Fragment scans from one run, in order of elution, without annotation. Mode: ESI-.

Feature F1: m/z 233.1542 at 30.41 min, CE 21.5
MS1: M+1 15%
+++, > 25 %	138.9986 / 233.1542
++, 5–25 %	70.9876 / 112.9843 / 200.9389 / 201.9402
+, ≤ 5 %	83.0487 / 137.0031 / 159.8925 / 188.9418

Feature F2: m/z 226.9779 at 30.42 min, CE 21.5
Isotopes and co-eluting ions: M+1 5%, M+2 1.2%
+++, > 25 %	112.9841
++, 5–25 %	68.9942

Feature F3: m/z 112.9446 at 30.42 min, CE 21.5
+++, > 25 %	68.9942

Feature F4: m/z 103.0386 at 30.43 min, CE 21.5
+++, > 25 %	57.0330 / 59.0486 / 71.0549
++, 5–25 %	61.9868 / 103.0384

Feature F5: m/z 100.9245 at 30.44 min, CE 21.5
+++, > 25 %	99.9242 / 100.9244 / 100.9320 / 100.9445

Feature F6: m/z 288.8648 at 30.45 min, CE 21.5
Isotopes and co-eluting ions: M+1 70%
+++, > 25 %	256.8748
++, 5–25 %	162.8871
+, ≤ 5 %	288.8650

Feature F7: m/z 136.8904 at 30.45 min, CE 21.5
+++, > 25 %	136.8904
++, 5–25 %	70.0973 / 70.1016 / 93.0330 / 93.0443

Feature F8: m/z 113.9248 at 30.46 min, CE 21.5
+++, > 25 %	68.9942 / 69.9975
++, 5–25 %	71.0905 / 113.9248
+, ≤ 5 %	57.0331 / 59.0485 / 71.0947

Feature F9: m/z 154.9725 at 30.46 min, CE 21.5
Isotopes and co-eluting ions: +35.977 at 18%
+++, > 25 %	112.9842
++, 5–25 %	58.9900 / 60.9856 / 68.9942
+, ≤ 5 %	111.0439

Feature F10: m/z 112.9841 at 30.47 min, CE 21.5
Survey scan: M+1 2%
+++, > 25 %	68.9942
++, 5–25 %	112.9841

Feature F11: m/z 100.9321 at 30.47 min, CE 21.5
+++, > 25 %	100.9320
+, ≤ 5 %	80.9841 / 98.1064

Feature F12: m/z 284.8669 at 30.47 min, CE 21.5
+++, > 25 %	252.8769
++, 5–25 %	112.9841 / 158.8893

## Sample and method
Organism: Solanum lycopersicum
Mass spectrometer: Thermo Q Exactive Plus Orbitrap
Preparation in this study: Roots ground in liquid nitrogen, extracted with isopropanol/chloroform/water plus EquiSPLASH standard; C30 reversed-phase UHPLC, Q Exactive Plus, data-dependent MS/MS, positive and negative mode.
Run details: treatment: control (no waterlogging); strain: Moneymaker; material: roots; extract: isopropanol/chloroform/methanol lipid extraction; method: C30 reversed phase, negative mode
Data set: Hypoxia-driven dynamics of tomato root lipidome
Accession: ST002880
